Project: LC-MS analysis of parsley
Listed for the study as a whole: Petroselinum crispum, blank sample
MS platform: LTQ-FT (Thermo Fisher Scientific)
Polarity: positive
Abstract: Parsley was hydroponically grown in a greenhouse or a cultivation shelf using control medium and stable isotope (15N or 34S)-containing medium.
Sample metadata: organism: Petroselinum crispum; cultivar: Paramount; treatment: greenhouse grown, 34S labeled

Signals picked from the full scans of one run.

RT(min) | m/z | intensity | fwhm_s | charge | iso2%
75.68 | 690.6609 | 2.8e4 | 23 | - | -
75.68 | 552.5311 | 2.6e4 | 14 | - | -
75.71 | 581.6176 | 4.2e4 | 8 | - | -
75.71 | 552.5355 | 2.6e4 | 32 | - | -
75.74 | 600.6372 | 7.3e4 | 20 | 2 | -
75.74 | 581.6396 | 4.1e4 | 20 | - | -
75.74 | 526.2494 | 4.0e4 | 15 | - | -
75.74 | 650.0708 | 3.3e4 | 9 | - | -
75.74 | 613.9524 | 3.2e4 | 19 | - | -
75.74 | 480.4901 | 2.9e4 | 12 | - | -
75.74 | 591.2056 | 2.7e4 | 24 | - | -
75.77 | 526.2370 | 5.9e4 | 13 | - | -
75.77 | 650.0525 | 5.4e4 | 38 | - | -
75.77 | 480.4805 | 3.9e4 | 9 | - | -
75.77 | 736.7253 | 3.6e4 | 26 | - | -
75.77 | 381.0717 | 2.4e4 | 15 | - | -
75.80 | 477.6064 | 6.2e4 | 24 | 2 | -
75.83 | 735.1917 | 7.1e4 | 22 | 2 | -
75.83 | 581.6281 | 5.8e4 | 18 | - | -
75.83 | 613.9398 | 5.1e4 | 26 | - | -
75.83 | 505.2991 | 4.3e4 | 20 | - | -
75.83 | 681.3250 | 4.1e4 | 43 | - | -
75.83 | 690.6799 | 3.9e4 | 20 | - | -
75.83 | 480.4723 | 3.8e4 | 22 | - | -
75.83 | 552.5460 | 3.7e4 | 26 | - | -
75.83 | 487.2754 | 3.5e4 | 22 | 1 | -
75.83 | 442.0403 | 2.3e4 | 28 | - | -
75.83 | 381.0687 | 2.3e4 | 9 | - | -
75.86 | 600.1354 | 9.6e4 | 20 | - | -
75.86 | 574.1794 | 8.2e4 | 22 | - | -
75.86 | 509.2574 | 7.8e4 | 16 | 1 | -
75.86 | 525.2314 | 7.7e4 | 16 | - | -
75.86 | 592.1494 | 6.0e4 | 18 | 2 | -
75.86 | 504.2917 | 4.6e4 | 22 | - | -
75.86 | 581.5915 | 3.5e4 | 9 | - | -
75.86 | 650.0159 | 3.1e4 | 11 | - | -
75.86 | 581.5995 | 2.8e4 | 14 | - | -
75.86 | 878.7369 | 2.5e4 | 14 | - | -
75.86 | 690.6417 | 2.3e4 | 9 | - | -
75.86 | 355.0775 | 2.3e4 | 30 | - | -
75.89 | 469.2649 | 1.0e5 | 22 | 1 | -
75.89 | 590.2023 | 8.4e4 | 26 | - | -
75.89 | 581.6147 | 3.7e4 | 24 | - | -
75.89 | 650.0389 | 3.5e4 | 24 | - | -
75.92 | 535.1964 | 1.1e5 | 17 | 1 | 7
75.92 | 505.3000 | 5.5e4 | 18 | - | -
75.92 | 625.3586 | 4.3e4 | 59 | 1 | -
75.92 | 517.1859 | 3.7e4 | 17 | 1 | -
75.95 | 220.1696 | 9.5e4 | 13 | - | -
75.95 | 220.1686 | 3.9e4 | 14 | - | -
75.98 | 665.3512 | 6.0e4 | 40 | - | -
75.98 | 581.6052 | 4.1e4 | 14 | - | -
75.98 | 650.0280 | 3.8e4 | 13 | - | -
75.98 | 526.2149 | 3.7e4 | 15 | - | -
75.98 | 613.9153 | 3.6e4 | 15 | - | -
75.98 | 480.4595 | 2.8e4 | 12 | - | -
75.98 | 736.6971 | 2.8e4 | 28 | - | -
76.01 | 253.0859 | 4.2e4 | 117 | - | -
76.01 | 690.6547 | 3.0e4 | 17 | - | -
76.05 | 526.2231 | 3.8e4 | 36 | - | -
76.05 | 480.4657 | 2.7e4 | 44 | - | -
76.08 | 678.4064 | 2.8e4 | 49 | - | -
76.11 | 607.3479 | 9.4e4 | 57 | - | -
76.18 | 581.6402 | 2.7e4 | 8 | - | -
76.18 | 526.2465 | 2.4e4 | 17 | - | -
76.21 | 608.3513 | 3.5e4 | 55 | - | -
76.27 | 425.2386 | 9.2e4 | 21 | 1 | 4
76.30 | 461.2745 | 4.5e4 | 21 | - | -
76.30 | 443.2492 | 3.6e4 | 23 | 1 | -
76.30 | 183.0863 | 2.3e4 | 32 | - | -
76.37 | 696.4168 | 1.2e5 | 19 | 1 | 7
76.37 | 679.3902 | 6.8e4 | 19 | 1 | 8
76.37 | 581.6058 | 2.6e4 | 12 | - | -
76.37 | 526.2189 | 2.4e4 | 10 | - | -
76.46 | 526.2227 | 3.2e4 | 35 | - | -
76.46 | 650.0349 | 2.8e4 | 10 | - | -
76.46 | 613.9282 | 2.6e4 | 10 | - | -
76.56 | 220.1666 | 4.1e4 | 15 | 1 | 24
76.56 | 581.6028 | 3.8e4 | 17 | - | -
76.56 | 526.2124 | 3.5e4 | 6 | - | -
76.56 | 480.4553 | 2.7e4 | 23 | - | -
76.56 | 552.5214 | 2.5e4 | 23 | - | -
76.56 | 690.6494 | 2.4e4 | 11 | - | -
76.62 | 650.0706 | 2.5e4 | 11 | - | -
76.65 | 417.2520 | 3.4e4 | 11 | - | -
76.65 | 581.6275 | 3.0e4 | 17 | - | -
76.65 | 650.0538 | 2.9e4 | 15 | - | -
76.65 | 526.2313 | 2.8e4 | 27 | - | -
76.65 | 613.9394 | 2.4e4 | 15 | - | -
76.65 | 736.6964 | 2.3e4 | 31 | - | -
76.78 | 381.2123 | 4.5e4 | 23 | 1 | -
76.78 | 581.6110 | 2.3e4 | 23 | - | -
76.81 | 399.2228 | 2.8e4 | 23 | - | -
76.81 | 581.5980 | 2.7e4 | 25 | - | -
77.21 | 186.1847 | 3.1e4 | 27 | 1 | -
77.25 | 186.1853 | 4.6e4 | 21 | 1 | -
77.32 | 355.1967 | 2.5e4 | 22 | 1 | -
77.35 | 524.3221 | 2.4e4 | 29 | 1 | -
77.39 | 489.2849 | 5.2e4 | 29 | 1 | 5
77.39 | 372.2233 | 5.0e4 | 24 | 1 | 7
77.59 | 183.0862 | 2.6e4 | 63 | 1 | -
77.67 | 1469.4256 | 4.8e4 | 22 | 3 | -
77.87 | 696.4172 | 2.6e4 | 16 | 1 | -
77.90 | 273.1961 | 9.8e4 | 22 | 1 | -
77.96 | 506.3325 | 8.3e4 | 18 | 1 | -
77.99 | 327.2529 | 2.4e4 | 17 | 1 | -
78.02 | 210.1205 | 4.2e4 | 8 | - | -
78.02 | 489.3057 | 3.7e4 | 17 | 1 | -
78.05 | 471.2951 | 4.4e4 | 19 | 1 | -
78.05 | 251.1469 | 3.5e4 | 10 | - | -
78.05 | 650.0411 | 2.9e4 | 12 | - | -
78.05 | 613.9286 | 2.5e4 | 12 | - | -
78.05 | 480.4680 | 2.3e4 | 18 | - | -
78.12 | 581.6207 | 4.7e4 | 14 | - | -
78.12 | 526.2298 | 4.4e4 | 14 | - | -
78.12 | 650.0499 | 4.1e4 | 10 | - | -
78.12 | 613.9370 | 3.7e4 | 23 | - | -
78.12 | 552.5418 | 3.1e4 | 12 | - | -
78.12 | 690.6729 | 3.1e4 | 39 | - | -
78.12 | 736.7133 | 2.9e4 | 20 | - | -
78.12 | 442.0380 | 2.3e4 | 12 | - | -
78.19 | 210.1197 | 6.1e4 | 10 | 1 | -
78.19 | 526.2488 | 4.7e4 | 8 | - | -
78.19 | 650.0666 | 4.1e4 | 12 | - | -
78.19 | 613.9538 | 3.8e4 | 16 | - | -
78.19 | 480.4896 | 3.3e4 | 8 | - | -
78.19 | 209.1148 | 3.3e4 | 17 | - | -
78.19 | 690.6948 | 3.2e4 | 6 | - | -
78.19 | 552.5597 | 2.9e4 | 16 | - | -
78.19 | 442.0507 | 2.3e4 | 21 | - | -
78.22 | 581.6625 | 3.3e4 | 14 | - | -
78.22 | 526.2700 | 3.1e4 | 12 | - | -
78.22 | 613.9770 | 2.6e4 | 21 | - | -
78.22 | 480.5087 | 2.3e4 | 10 | - | -
78.29 | 581.6501 | 3.3e4 | 21 | - | -
78.29 | 526.2569 | 3.1e4 | 17 | - | -
78.29 | 650.0780 | 3.0e4 | 19 | - | -
78.29 | 613.9640 | 2.5e4 | 9 | - | -
78.34 | 581.6257 | 4.4e4 | 7 | - | -
78.34 | 526.2339 | 4.2e4 | 7 | - | -
78.34 | 650.0469 | 3.8e4 | 27 | - | -
78.34 | 480.4761 | 3.2e4 | 7 | - | -
78.34 | 552.5426 | 2.9e4 | 13 | - | -
78.37 | 581.6400 | 4.0e4 | 11 | - | -
78.37 | 526.2409 | 3.6e4 | 16 | - | -
78.37 | 613.9486 | 2.9e4 | 32 | - | -
78.37 | 690.6934 | 2.8e4 | 9 | - | -
78.37 | 736.7381 | 2.6e4 | 9 | - | -
78.37 | 480.4841 | 2.4e4 | 13 | - | -
78.37 | 552.5574 | 2.4e4 | 15 | - | -
78.40 | 210.1205 | 5.7e4 | 6 | - | -
78.43 | 526.2271 | 3.0e4 | 21 | - | -
78.43 | 1259.8549 | 2.9e4 | 23 | 1 | -
78.43 | 613.9269 | 2.5e4 | 12 | - | -
78.46 | 581.6088 | 2.3e4 | 14 | - | -
78.54 | 581.6292 | 2.3e4 | 13 | - | -
78.57 | 494.3243 | 2.3e4 | 22 | 1 | -
78.80 | 397.1778 | 3.3e4 | 20 | - | -
78.83 | 381.2038 | 7.0e4 | 20 | 1 | -
78.83 | 739.4194 | 5.8e4 | 18 | 1 | 16
78.87 | 357.2062 | 4.1e4 | 28 | 1 | 17
78.87 | 734.4639 | 2.8e4 | 18 | 1 | -
79.04 | 183.0863 | 2.3e4 | 19 | - | -
79.21 | 599.4103 | 2.3e4 | 21 | 1 | -
79.46 | 331.2845 | 2.9e4 | 21 | 1 | -
79.50 | 637.3804 | 5.1e4 | 21 | 1 | 7
79.50 | 493.3376 | 2.8e4 | 21 | 1 | -
79.50 | 475.3271 | 2.3e4 | 21 | 1 | -
79.56 | 1132.6789 | 2.5e4 | 14 | 1 | 24
79.67 | 955.5810 | 3.0e4 | 15 | 1 | 12
79.70 | 1259.8586 | 3.1e4 | 25 | 1 | 34
80.06 | 183.0863 | 2.3e4 | 45 | 1 | -
80.51 | 467.3635 | 1.2e5 | 20 | 1 | -
80.58 | 235.1875 | 3.3e4 | 12 | 1 | -
80.58 | 1301.9049 | 2.5e4 | 20 | 1 | 34
81.02 | 482.3248 | 3.6e4 | 27 | 1 | -
81.09 | 515.3221 | 6.2e4 | 19 | 1 | -
81.20 | 327.2320 | 3.2e4 | 18 | 1 | -
81.26 | 432.2268 | 2.4e4 | 21 | 1 | 11
81.26 | 200.2005 | 2.4e4 | 25 | - | -
81.36 | 672.4175 | 3.7e4 | 21 | 1 | -
81.36 | 200.2010 | 3.3e4 | 17 | 1 | -
81.44 | 476.2529 | 6.4e4 | 23 | 1 | 9
82.01 | 1301.9075 | 9.1e4 | 20 | 1 | 30
82.01 | 1039.6765 | 8.5e4 | 16 | 1 | 23
82.01 | 526.2382 | 2.4e4 | 30 | - | -
82.10 | 520.3285 | 7.9e4 | 30 | 1 | 5
82.10 | 327.2716 | 2.4e4 | 46 | - | -
82.13 | 526.2209 | 2.3e4 | 9 | - | -
82.13 | 581.6123 | 2.3e4 | 11 | - | -
82.16 | 650.0479 | 2.5e4 | 22 | - | -
82.19 | 581.6330 | 2.4e4 | 14 | - | -
82.22 | 204.1018 | 4.6e4 | 14 | 1 | -
82.26 | 193.0859 | 3.7e4 | 8 | - | -
82.26 | 782.5119 | 2.4e4 | 31 | 1 | -
82.26 | 581.6452 | 2.3e4 | 10 | - | -
82.29 | 581.6074 | 3.0e4 | 41 | - | -
82.29 | 613.9202 | 2.5e4 | 51 | - | -
82.32 | 532.3488 | 6.1e4 | 21 | 1 | -
82.32 | 515.3221 | 5.0e4 | 22 | 1 | 7
